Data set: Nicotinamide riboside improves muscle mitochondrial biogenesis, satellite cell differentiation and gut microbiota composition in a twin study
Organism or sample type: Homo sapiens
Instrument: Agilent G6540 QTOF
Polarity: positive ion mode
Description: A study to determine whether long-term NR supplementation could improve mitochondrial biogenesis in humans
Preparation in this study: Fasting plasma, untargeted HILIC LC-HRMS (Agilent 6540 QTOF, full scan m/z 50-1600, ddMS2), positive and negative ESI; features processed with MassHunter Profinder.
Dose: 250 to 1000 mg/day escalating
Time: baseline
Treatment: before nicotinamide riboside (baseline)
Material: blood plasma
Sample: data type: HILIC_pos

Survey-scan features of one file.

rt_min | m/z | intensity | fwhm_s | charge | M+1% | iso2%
2.19 | 148.111 | 3.8e2 | 23 | - | - | -
2.19 | 665.459 | 3.7e2 | 14 | - | - | -
2.20 | 336.318 | 9.8e2 | 12 | - | - | -
2.20 | 239.149 | 8.2e2 | 31 | - | - | -
2.20 | 565.566 | 7.9e2 | 12 | - | - | -
2.20 | 697.340 | 7.3e2 | 5 | 1 | 68 | -
2.20 | 344.229 | 3.9e2 | 12 | - | - | -
2.21 | 230.139 | 1.6e3 | 4 | - | - | -
2.21 | 336.313 | 8.1e2 | 5 | - | - | -
2.21 | 707.491 | 6.9e2 | 30 | - | - | -
2.21 | 309.298 | 4.9e2 | 6 | - | - | -
2.22 | 477.278 | 9.4e2 | 5 | - | - | -
2.22 | 224.073 | 4.2e2 | 3 | - | - | -
2.22 | 213.143 | 3.9e2 | 8 | - | - | -
2.23 | 658.515 | 7.8e2 | 5 | - | - | -
2.23 | 498.259 | 7.5e2 | 5 | - | - | -
2.23 | 171.149 | 6.8e2 | 23 | - | - | -
2.23 | 127.086 | 4.8e2 | 12 | - | - | -
2.23 | 429.340 | 4.8e2 | 13 | - | - | -
2.23 | 251.187 | 4.6e2 | 8 | - | - | -
2.23 | 89.059 | 4.4e2 | 9 | - | - | -
2.23 | 223.218 | 4.4e2 | 9 | - | - | -
2.23 | 300.202 | 4.0e2 | 10 | - | - | -
2.24 | 200.141 | 8.3e2 | 3 | - | - | -
2.24 | 131.162 | 5.9e2 | 18 | - | - | -
2.24 | 159.066 | 4.1e2 | 3 | - | - | -
2.24 | 330.097 | 4.0e2 | 12 | - | - | -
2.25 | 557.447 | 8.3e2 | 7 | - | - | -
2.25 | 316.321 | 7.3e2 | 15 | - | - | -
2.25 | 133.076 | 4.1e2 | 7 | - | - | -
2.25 | 142.096 | 3.8e2 | 9 | - | - | -
2.26 | 271.093 | 1.9e3 | 3 | - | - | -
2.26 | 115.086 | 6.5e2 | 12 | - | - | -
2.26 | 732.547 | 4.2e2 | 8 | - | - | -
2.27 | 452.278 | 1.7e3 | 5 | 1 | 37 | -
2.27 | 243.288 | 1.0e3 | 7 | - | - | -
2.27 | 195.185 | 7.4e2 | 24 | - | - | -
2.27 | 262.252 | 5.5e2 | 31 | - | - | -
2.27 | 325.204 | 5.3e2 | 9 | - | - | -
2.27 | 199.179 | 4.4e2 | 6 | - | - | -
2.27 | 524.371 | 4.3e2 | 9 | - | - | -
2.27 | 198.159 | 4.2e2 | 10 | - | - | -
2.27 | 153.065 | 4.0e2 | 12 | - | - | -
2.27 | 222.112 | 3.9e2 | 7 | - | - | -
2.27 | 356.076 | 3.8e2 | 9 | - | - | -
2.27 | 484.385 | 3.8e2 | 4 | - | - | -
2.28 | 296.146 | 9.3e2 | 6 | - | - | -
2.28 | 474.261 | 7.2e2 | 5 | - | - | -
2.28 | 440.377 | 5.7e2 | 7 | - | - | -
2.28 | 212.141 | 5.5e2 | 4 | - | - | -
2.28 | 299.139 | 4.9e2 | 6 | - | - | -
2.28 | 272.232 | 4.7e2 | 6 | - | - | -
2.28 | 243.206 | 4.4e2 | 10 | - | - | -
2.28 | 136.049 | 4.0e2 | 16 | - | - | -
2.29 | 296.151 | 8.2e2 | 6 | - | - | -
2.29 | 283.175 | 5.6e2 | 4 | - | - | -
2.29 | 251.155 | 5.0e2 | 13 | - | - | -
2.29 | 386.123 | 5.0e2 | 8 | - | - | -
2.30 | 541.450 | 6.5e2 | 35 | - | - | -
2.30 | 138.055 | 5.5e2 | 5 | - | - | -
2.30 | 111.092 | 4.2e2 | 10 | - | - | -
2.30 | 234.096 | 3.8e2 | 5 | - | - | -
2.31 | 203.064 | 6.2e2 | 33 | - | - | -
2.31 | 290.286 | 5.2e2 | 10 | - | - | -
2.31 | 659.514 | 4.6e2 | 20 | - | - | -
2.31 | 452.359 | 3.9e2 | 7 | - | - | -
2.32 | 257.222 | 4.9e2 | 35 | - | - | -
2.32 | 334.307 | 4.5e2 | 10 | - | - | -
2.32 | 195.150 | 4.0e2 | 4 | - | - | -
2.33 | 381.337 | 5.5e2 | 6 | - | - | -
2.33 | 372.274 | 4.9e2 | 31 | - | - | -
2.33 | 214.181 | 4.5e2 | 20 | - | - | -
2.34 | 200.164 | 4.2e2 | 7 | - | - | -
2.35 | 227.174 | 1.5e3 | 37 | - | - | -
2.35 | 129.102 | 8.5e2 | 17 | - | - | -
2.35 | 513.418 | 8.0e2 | 18 | - | - | -
2.35 | 193.143 | 6.3e2 | 4 | - | - | -
2.36 | 250.144 | 1.5e3 | 3 | - | - | -
2.36 | 521.271 | 8.0e2 | 4 | - | - | -
2.36 | 440.384 | 7.1e2 | 7 | - | - | -
2.36 | 385.348 | 6.1e2 | 6 | - | - | -
2.36 | 289.294 | 5.7e2 | 13 | - | - | -
2.37 | 377.325 | 1.0e3 | 20 | - | - | -
2.37 | 398.374 | 4.6e2 | 4 | - | - | -
2.37 | 142.100 | 4.4e2 | 6 | - | - | -
2.37 | 337.324 | 4.0e2 | 9 | - | - | -
2.38 | 395.357 | 1.4e3 | 65 | 1 | 34 | -
2.38 | 210.159 | 5.2e2 | 20 | - | - | -
2.38 | 601.472 | 5.1e2 | 35 | - | - | -
2.38 | 319.285 | 4.3e2 | 11 | - | - | -
2.39 | 409.373 | 5.7e2 | 5 | - | - | -
2.39 | 262.254 | 5.2e2 | 13 | - | - | -
2.39 | 484.305 | 5.0e2 | 8 | - | - | -
2.39 | 251.184 | 4.4e2 | 12 | - | - | -
2.39 | 124.039 | 4.1e2 | 6 | - | - | -
2.40 | 162.127 | 5.8e2 | 7 | - | - | -
2.40 | 688.519 | 4.4e2 | 22 | - | - | -
2.40 | 156.111 | 4.3e2 | 9 | - | - | -
2.41 | 358.095 | 7.9e2 | 7 | - | - | -
2.41 | 257.222 | 6.7e2 | 8 | - | - | -
2.41 | 365.346 | 5.1e2 | 7 | - | - | -
2.41 | 206.190 | 4.4e2 | 7 | - | - | -
2.42 | 212.144 | 1.4e3 | 29 | - | - | -
2.42 | 391.344 | 6.9e2 | 6 | - | - | -
2.43 | 571.461 | 8.5e2 | 32 | - | - | -
2.43 | 158.964 | 4.5e2 | 14 | - | - | -
2.44 | 251.152 | 4.8e2 | 4 | - | - | -
2.45 | 523.288 | 7.2e2 | 7 | - | - | -
2.45 | 181.169 | 4.7e2 | 8 | - | - | -
2.45 | 133.077 | 4.6e2 | 9 | - | - | -
2.45 | 746.562 | 4.4e2 | 34 | - | - | -
2.45 | 146.117 | 4.1e2 | 6 | - | - | -
2.45 | 236.939 | 4.0e2 | 8 | - | - | -
2.45 | 522.360 | 3.9e2 | 3 | - | - | -
2.46 | 226.183 | 7.0e2 | 5 | - | - | -
2.46 | 158.067 | 5.6e2 | 6 | - | - | -
2.46 | 250.144 | 5.4e2 | 5 | - | - | -
2.46 | 251.181 | 3.8e2 | 4 | - | - | -
2.47 | 428.385 | 8.0e2 | 6 | - | - | -
2.47 | 229.196 | 6.6e2 | 9 | - | - | -
2.47 | 675.673 | 6.0e2 | 5 | - | - | -
2.47 | 157.133 | 5.7e2 | 11 | - | - | -
2.47 | 288.226 | 4.1e2 | 5 | - | - | -
2.47 | 172.955 | 3.7e2 | 13 | - | - | -
2.48 | 280.239 | 4.7e2 | 6 | - | - | -
2.48 | 326.145 | 4.6e2 | 4 | - | - | -
2.48 | 665.458 | 4.4e2 | 13 | - | - | -
2.48 | 224.179 | 3.7e2 | 7 | - | - | -
2.49 | 322.285 | 8.1e2 | 16 | - | - | -
2.49 | 644.494 | 6.7e2 | 65 | - | - | -
2.49 | 145.075 | 4.4e2 | 10 | - | - | -
2.50 | 158.118 | 6.4e2 | 7 | - | - | -
2.50 | 319.283 | 4.3e2 | 6 | - | - | -
2.52 | 195.149 | 5.8e2 | 12 | - | - | -
2.52 | 333.298 | 5.6e2 | 10 | - | - | -
2.52 | 139.050 | 5.3e2 | 18 | - | - | -
2.52 | 213.140 | 4.7e2 | 4 | - | - | -
2.52 | 170.129 | 4.3e2 | 7 | - | - | -
2.52 | 277.196 | 4.0e2 | 6 | - | - | -
2.53 | 391.284 | 7.4e2 | 7 | - | - | -
2.54 | 243.134 | 7.6e2 | 11 | - | - | -
2.54 | 659.516 | 6.9e2 | 12 | - | - | -
2.54 | 234.221 | 6.5e2 | 12 | - | - | -
2.54 | 702.531 | 5.7e2 | 5 | - | - | -
2.54 | 182.984 | 4.1e2 | 21 | - | - | -
2.54 | 199.179 | 4.1e2 | 4 | - | - | -
2.55 | 604.382 | 4.8e2 | 24 | - | - | -
2.55 | 265.117 | 4.7e2 | 9 | - | - | -
2.55 | 250.178 | 4.1e2 | 11 | - | - | -
2.55 | 107.070 | 3.7e2 | 7 | - | - | -
2.56 | 122.081 | 1.2e3 | 20 | - | - | -
2.56 | 260.152 | 9.2e2 | 5 | - | - | -
2.56 | 283.176 | 6.6e2 | 9 | - | - | -
2.56 | 156.112 | 6.5e2 | 4 | - | - | -
2.56 | 142.097 | 5.7e2 | 9 | - | - | -
2.56 | 325.202 | 4.4e2 | 15 | - | - | -
2.56 | 174.125 | 4.3e2 | 10 | - | - | -
2.56 | 340.347 | 4.2e2 | 10 | - | - | -
2.56 | 466.372 | 4.2e2 | 5 | - | - | -
2.57 | 382.379 | 8.9e2 | 15 | - | - | -
2.57 | 279.170 | 8.5e2 | 7 | - | - | -
2.57 | 381.340 | 7.2e2 | 7 | - | - | -
2.57 | 347.315 | 5.8e2 | 13 | - | - | -
2.57 | 484.394 | 4.6e2 | 5 | - | - | -
2.57 | 330.098 | 4.6e2 | 11 | - | - | -
2.57 | 234.097 | 3.8e2 | 9 | - | - | -
2.57 | 338.147 | 3.7e2 | 10 | - | - | -
2.58 | 114.054 | 1.1e3 | 14 | - | - | -
2.58 | 386.124 | 7.4e2 | 8 | - | - | -
2.58 | 557.445 | 6.3e2 | 15 | - | - | -
2.58 | 226.190 | 5.7e2 | 5 | - | - | -
2.58 | 114.127 | 4.8e2 | 3 | - | - | -
2.58 | 172.133 | 4.6e2 | 10 | - | - | -
2.58 | 153.139 | 4.3e2 | 12 | - | - | -
2.59 | 259.014 | 1.5e3 | 4 | - | - | -
2.59 | 359.124 | 1.2e3 | 7 | - | - | -
2.59 | 336.315 | 1.1e3 | 23 | - | - | -
2.59 | 358.092 | 7.7e2 | 24 | - | - | -
2.59 | 383.380 | 5.7e2 | 6 | - | - | -
2.59 | 364.139 | 5.5e2 | 2 | - | - | -
2.59 | 300.042 | 5.5e2 | 6 | - | - | -
2.59 | 185.163 | 5.0e2 | 7 | - | - | -
2.59 | 173.130 | 3.9e2 | 4 | - | - | -
2.60 | 302.198 | 7.7e2 | 7 | - | - | -
2.60 | 541.454 | 7.0e2 | 4 | - | - | -
2.60 | 272.235 | 4.7e2 | 9 | - | - | -
2.60 | 256.264 | 4.3e2 | 6 | - | - | -
2.60 | 522.351 | 4.0e2 | 11 | - | - | -
2.61 | 229.200 | 7.0e2 | 6 | - | - | -
2.61 | 288.087 | 6.8e2 | 4 | - | - | -
2.62 | 708.499 | 5.4e2 | 12 | - | - | -
2.63 | 628.504 | 5.7e2 | 9 | - | - | -
2.63 | 290.283 | 5.2e2 | 11 | - | - | -
2.63 | 213.196 | 5.0e2 | 24 | - | - | -
2.63 | 127.087 | 4.7e2 | 12 | - | - | -
2.63 | 440.381 | 4.2e2 | 10 | - | - | -
2.63 | 206.190 | 3.9e2 | 5 | - | - | -
2.64 | 242.222 | 6.9e2 | 22 | - | - | -
2.64 | 172.101 | 3.9e2 | 4 | - | - | -
2.64 | 703.540 | 3.8e2 | 4 | - | - | -
